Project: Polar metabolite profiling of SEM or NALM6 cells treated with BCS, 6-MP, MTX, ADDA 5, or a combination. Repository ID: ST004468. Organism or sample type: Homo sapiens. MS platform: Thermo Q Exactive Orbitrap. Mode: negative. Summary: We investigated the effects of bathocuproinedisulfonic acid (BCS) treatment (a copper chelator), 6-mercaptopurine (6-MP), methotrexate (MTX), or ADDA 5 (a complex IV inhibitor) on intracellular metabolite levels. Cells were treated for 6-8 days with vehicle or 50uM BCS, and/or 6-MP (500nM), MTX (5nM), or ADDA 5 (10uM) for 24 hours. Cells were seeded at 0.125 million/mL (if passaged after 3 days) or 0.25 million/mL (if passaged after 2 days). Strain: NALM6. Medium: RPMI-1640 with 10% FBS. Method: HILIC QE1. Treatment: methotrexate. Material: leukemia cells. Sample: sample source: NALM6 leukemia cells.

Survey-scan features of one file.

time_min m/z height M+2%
3.11 236.969 1.6e6 -
3.11 255.234 1.2e6 -
3.13 277.976 3.2e6 -
3.13 246.985 1.3e6 -
3.14 147.030 1.8e6 -
3.14 444.966 6.7e5 -
3.16 106.041 3.2e6 -
3.16 228.997 2.9e6 -
3.16 109.041 2.9e6 -
3.16 234.970 2.7e6 -
3.16 260.969 2.7e6 -
3.16 335.017 2.0e6 -
3.16 234.985 2.0e6 -
3.16 333.043 1.8e6 -
3.16 247.978 1.4e6 -
3.16 367.006 1.4e6 -
3.16 277.962 1.3e6 -
3.16 256.975 1.3e6 -
3.16 351.012 1.2e6 -
3.16 232.986 1.1e6 -
3.16 310.977 1.1e6 -
3.16 643.941 1.1e6 -
3.16 229.999 1.0e6 -
3.16 309.916 8.4e5 -
3.16 241.975 8.2e5 -
3.16 337.980 6.7e5 -
3.19 243.990 2.5e6 -
3.22 290.980 6.8e6 -
3.22 289.954 6.4e6 -
3.22 261.966 5.5e6 -
3.22 305.971 4.7e6 -
3.22 291.957 4.3e6 -
3.22 411.964 3.3e6 -
3.22 378.988 2.7e6 -
3.22 185.987 2.6e6 -
3.22 277.962 2.4e6 -
3.22 460.961 2.3e6 -
3.22 412.956 2.2e6 -
3.22 322.981 2.0e6 -
3.22 247.968 1.6e6 -
3.22 366.979 1.6e6 -
3.22 278.984 1.6e6 -
3.22 340.954 1.5e6 -
3.22 364.991 1.3e6 -
3.26 394.987 6.4e6 -
3.26 321.985 3.6e6 -
3.26 258.094 3.2e6 -
3.26 320.973 2.6e6 -
3.26 226.009 2.1e6 -
3.26 247.978 1.9e6 -
3.26 382.974 1.5e6 -
3.26 261.959 1.5e6 -
3.26 430.929 1.5e6 -
3.26 339.084 1.0e6 -
3.30 236.969 3.5e6 -
3.30 256.974 3.1e6 -
3.30 416.948 2.8e6 -
3.30 520.964 2.3e6 -
3.30 436.045 1.6e6 -
3.30 302.966 1.4e6 -
3.30 255.234 1.3e6 -
3.30 286.972 1.0e6 -
3.30 310.978 9.5e5 -
3.31 301.011 7.2e6 -
3.31 228.979 5.8e6 -
3.31 277.975 5.5e6 -
3.31 366.970 4.2e6 -
3.31 260.969 3.8e6 -
3.31 277.996 3.8e6 -
3.31 492.933 2.9e6 -
3.31 335.017 2.1e6 -
3.31 339.961 1.9e6 -
3.31 321.965 1.4e6 -
3.32 181.992 5.6e6 -
3.32 228.997 5.4e6 -
3.32 261.975 5.3e6 -
3.32 234.970 4.0e6 -
3.32 135.030 3.5e6 -
3.32 225.997 3.3e6 -
3.32 277.944 2.9e6 -
3.32 259.964 2.2e6 -
3.32 262.989 2.2e6 -
3.32 174.015 2.1e6 -
3.32 220.974 2.0e6 -
3.32 241.974 2.0e6 -
3.32 263.972 1.9e6 -
3.32 99.009 1.6e6 -
3.32 122.025 1.5e6 -
3.32 230.995 1.4e6 -
3.32 412.956 1.3e6 -
3.32 364.992 1.2e6 -
3.32 460.906 1.0e6 -
3.32 383.967 7.8e5 -
3.37 383.953 4.8e5 -
3.39 398.956 1.6e6 -
3.39 261.663 1.3e6 -
3.40 243.990 4.7e6 -
3.40 293.969 2.0e6 -
3.43 124.994 7.2e6 -
3.43 277.975 5.7e6 -
3.43 153.067 4.8e6 -
3.43 260.970 3.4e6 -
3.43 234.985 3.3e6 -
3.43 261.966 3.0e6 -
3.43 154.996 2.8e6 -
3.43 290.980 2.5e6 -
3.43 111.009 2.4e6 -
3.43 335.017 1.9e6 -
3.43 277.944 1.7e6 -
3.43 178.051 1.6e6 -
3.43 220.974 1.6e6 -
3.43 255.063 1.5e6 -
3.43 277.962 1.1e6 -
3.43 221.982 1.1e6 -
3.43 255.234 1.1e6 -
3.43 246.970 1.0e6 -
3.43 256.008 6.9e5 -
3.43 244.008 6.5e5 -
3.43 275.013 5.2e5 -
3.45 101.024 1.3e6 -
3.48 127.004 3.3e6 -
3.48 145.014 1.9e6 -
3.48 147.030 1.6e6 -
3.48 168.013 7.8e5 -
3.51 228.979 6.1e6 -
3.51 381.971 4.6e6 -
3.51 365.975 4.6e6 -
3.51 214.995 2.2e6 -
3.51 151.999 1.4e6 -
3.51 154.015 1.2e6 -
3.51 255.234 7.2e5 -
3.53 410.960 5.5e6 -
3.53 322.980 1.9e6 -
3.53 319.969 3.3e6 -
3.53 307.004 2.7e6 -
3.53 167.989 2.4e6 -
3.53 151.994 1.5e6 -
3.53 241.974 1.5e6 -
3.53 275.013 1.2e6 -
3.56 88.004 9.1e5 -
3.56 349.980 5.2e5 -
3.59 135.030 1.7e6 -
3.61 286.972 7.9e5 -
3.61 154.981 5.2e6 -
3.61 395.000 5.1e6 -
3.61 277.944 4.7e6 -
3.61 228.979 4.5e6 -
3.61 277.996 3.9e6 -
3.61 278.984 3.7e6 -
3.61 261.949 3.7e6 -
3.61 381.970 3.5e6 -
3.61 234.985 3.1e6 -
3.61 154.996 2.8e6 -
3.61 123.994 2.8e6 -
3.61 170.958 2.6e6 -
3.61 85.004 2.4e6 -
3.61 229.977 2.3e6 -
3.61 364.991 2.0e6 -
3.61 394.916 1.9e6 -
3.61 293.969 1.3e6 -
3.61 88.105 1.2e6 -
3.61 230.067 1.1e6 -
3.64 94.996 1.9e6 -
3.64 258.012 1.5e6 -
3.64 91.727 1.2e6 -
3.67 111.994 6.7e6 -
3.67 197.481 6.6e6 -
3.67 87.885 6.1e6 -
3.67 154.985 5.2e6 -
3.67 87.883 4.5e6 -
3.67 153.007 2.6e6 -
3.67 291.957 1.7e6 -
3.67 108.975 1.6e6 -
3.67 87.995 1.4e6 -
3.67 259.963 1.3e6 -
3.67 198.986 1.2e6 -
3.67 167.005 1.2e6 -
3.69 261.663 1.5e6 -
3.69 292.965 7.1e6 -
3.69 338.958 6.8e6 -
3.69 228.979 5.8e6 -
3.69 277.975 5.5e6 -
3.69 185.969 5.0e6 -
3.69 277.996 5.0e6 -
3.69 278.984 3.8e6 -
3.69 261.975 3.6e6 -
3.69 234.970 3.3e6 -
3.69 225.997 2.9e6 -
3.69 398.957 2.7e6 -
3.69 236.969 2.7e6 -
3.69 173.007 2.5e6 -
3.69 220.974 2.2e6 -
3.69 289.954 2.0e6 -
3.69 226.010 2.0e6 -
3.69 243.985 1.9e6 -
3.69 170.991 1.7e6 -
3.69 141.985 1.3e6 -
3.69 230.995 1.1e6 -
3.69 411.963 9.8e5 -
3.69 396.934 8.5e5 -
3.69 244.008 6.2e5 -
3.69 413.083 5.8e5 -
3.75 259.966 3.2e6 -
3.75 259.970 2.4e6 -
3.77 257.939 1.1e6 -
3.77 135.030 1.1e6 -
3.77 258.028 9.8e5 -
3.79 258.020 6.1e5 -
3.83 292.965 6.9e6 -
3.83 243.990 3.4e6 -
3.87 593.961 1.8e6 -
3.87 242.005 5.8e5 -
3.88 277.975 7.2e6 -
3.88 228.979 7.2e6 -
3.88 301.011 7.1e6 -
3.88 181.992 6.2e6 -
3.88 155.976 5.2e6 -
3.88 82.996 5.1e6 -
3.88 277.996 5.1e6 -
3.88 153.992 4.9e6 -
3.88 259.970 4.8e6 -
3.88 134.007 4.6e6 -
3.88 206.990 4.6e6 -
3.88 261.975 4.5e6 38
3.88 260.969 4.1e6 -
3.88 225.997 4.0e6 -
3.88 398.956 4.0e6 -
3.88 139.985 3.9e6 -
3.88 228.951 3.8e6 -
3.88 174.002 3.7e6 -
3.88 207.983 3.7e6 -
3.88 236.969 3.5e6 -
3.88 428.932 3.3e6 -
3.88 184.023 3.3e6 -
3.88 168.046 3.2e6 -
3.88 126.986 3.1e6 -
3.88 173.007 3.0e6 -
3.88 164.018 3.0e6 -
3.88 256.974 2.7e6 -
3.88 198.002 2.7e6 -
3.88 140.990 2.6e6 -
3.88 200.013 2.6e6 -
3.88 189.979 2.5e6 -
3.88 176.984 2.5e6 -
3.88 226.009 2.4e6 -
3.88 259.966 2.3e6 -
3.88 78.906 2.3e6 -
3.88 141.985 2.3e6 -
3.88 259.963 2.2e6 -
3.88 124.987 2.1e6 -
3.88 84.975 2.0e6 -
3.88 335.017 1.8e6 -
3.88 256.069 1.7e6 -
3.88 114.968 1.6e6 -
3.88 111.990 1.5e6 -
3.88 366.971 1.4e6 -
3.88 259.916 1.3e6 -
3.88 237.977 1.2e6 -
3.88 283.987 1.2e6 -
3.88 364.991 9.4e5 -
3.88 246.970 7.8e5 -
3.88 398.635 7.6e5 -
3.90 164.989 3.7e6 -
3.90 197.977 3.4e6 -
3.90 353.975 2.5e6 -
3.90 319.970 5.2e5 -
3.93 162.002 7.2e6 -
3.93 189.992 6.9e6 -
3.93 395.000 6.9e6 -
3.93 228.979 6.5e6 -
3.93 228.997 6.2e6 -
3.93 305.971 6.2e6 -
3.93 177.979 5.3e6 -
3.93 208.974 4.9e6 -
3.93 232.993 4.7e6 -
3.93 188.984 4.4e6 -
3.93 234.985 4.1e6 -
3.93 214.987 4.0e6 -
3.93 398.967 4.0e6 -
3.93 87.997 3.9e6 -
3.93 98.743 3.8e6 -
3.93 233.977 3.7e6 -
3.93 138.002 3.7e6 -
3.93 812.920 3.6e6 -
3.93 120.999 3.5e6 -
3.93 234.970 3.4e6 -
3.93 257.955 3.3e6 -
3.93 247.978 3.3e6 -
3.93 205.974 3.1e6 -
3.93 192.979 2.9e6 -
3.93 154.996 2.9e6 -
3.93 91.728 2.8e6 -
3.93 198.002 2.8e6 -
3.93 212.018 2.8e6 -
3.93 202.987 2.6e6 -
3.93 275.014 2.6e6 -
3.93 822.911 2.6e6 -
3.93 228.008 2.5e6 -
3.93 139.023 2.5e6 -
3.93 218.990 2.4e6 -
3.93 123.986 2.3e6 -
3.93 220.974 2.0e6 -
3.93 88.105 1.9e6 -
3.93 586.992 1.8e6 -
3.93 394.750 1.7e6 -
3.93 394.878 1.7e6 -
3.93 108.975 1.6e6 -
3.93 170.980 1.4e6 -
3.96 175.010 6.7e6 -
3.96 410.961 6.6e6 -
3.96 277.944 4.9e6 -
3.96 492.933 3.6e6 -
3.96 643.942 3.2e6 -
3.96 235.978 3.1e6 -
3.96 626.954 3.0e6 -
3.96 258.095 2.9e6 -
3.96 201.021 2.9e6 -
3.96 87.995 2.7e6 -
3.98 229.977 1.8e6 -
3.98 349.980 6.7e5 -
4.01 229.959 4.0e6 -
4.01 99.009 1.0e6 -
4.04 335.017 1.2e6 -
4.04 262.983 6.0e5 -
4.06 201.992 5.5e6 -
4.06 305.971 2.8e6 -
4.06 261.974 2.8e6 -
4.06 153.989 2.1e6 -
4.06 220.974 1.9e6 -
4.06 247.978 1.5e6 -
4.06 263.972 1.3e6 -
4.06 395.023 9.8e5 -
4.08 230.982 5.8e6 -
4.08 277.996 3.5e6 -
4.08 302.015 9.6e5 -
4.08 237.977 8.5e5 -
4.09 257.963 5.6e6 -
4.09 426.955 5.3e6 -
4.09 175.010 5.1e6 -
4.09 212.984 5.1e6 -
4.09 154.963 4.8e6 -
4.09 228.979 4.5e6 -
4.09 189.992 4.4e6 -
4.09 278.984 4.0e6 -
4.09 322.981 3.7e6 -
4.09 321.985 3.1e6 -
4.09 398.956 2.9e6 -
4.09 226.010 2.6e6 -
4.09 154.003 2.5e6 -
4.09 178.987 2.2e6 -
4.09 626.954 2.1e6 -
4.09 593.960 1.9e6 -
4.09 642.947 1.9e6 -
4.09 277.944 1.8e6 -
4.09 154.015 1.3e6 -
4.09 230.995 1.2e6 -
4.12 258.008 1.3e6 -
4.12 259.966 7.9e5 -
4.12 349.980 7.2e5 -
4.14 154.985 4.9e6 -
4.14 129.019 4.5e6 -
4.14 277.975 4.2e6 -
4.14 475.003 2.7e6 -
4.14 259.970 2.0e6 -
4.14 124.987 1.5e6 -
4.14 153.990 1.1e6 -
4.14 201.997 9.9e5 -
4.14 380.987 9.7e5 -
4.14 87.009 8.3e5 -
4.17 244.973 7.3e6 -
4.17 229.977 1.7e6 -
4.17 246.970 6.2e5 -
4.17 348.973 5.4e5 -
4.19 394.987 6.5e6 -
4.19 625.950 5.5e6 -
4.19 301.011 4.9e6 -
4.19 641.945 4.6e6 -
4.19 304.979 4.1e6 -
4.19 382.965 3.5e6 -
4.19 307.004 2.9e6 -
4.20 135.030 1.6e6 -
4.20 366.971 8.9e5 -
4.25 197.481 6.8e6 -
4.25 228.979 6.7e6 -
4.25 260.969 6.2e6 -
4.25 277.975 5.1e6 -
4.25 625.950 5.0e6 -
4.25 398.956 4.3e6 -
4.25 382.965 4.3e6 -
4.25 256.974 3.5e6 -
4.25 277.996 3.3e6 -
4.25 410.960 3.3e6 -
4.25 426.938 2.9e6 -
4.27 261.671 2.3e6 -
4.33 410.960 4.5e6 -
4.33 283.987 1.0e6 -
4.35 258.008 2.5e6 -
4.37 395.015 2.0e6 -
4.37 394.909 1.4e6 -
4.38 228.979 7.0e6 -
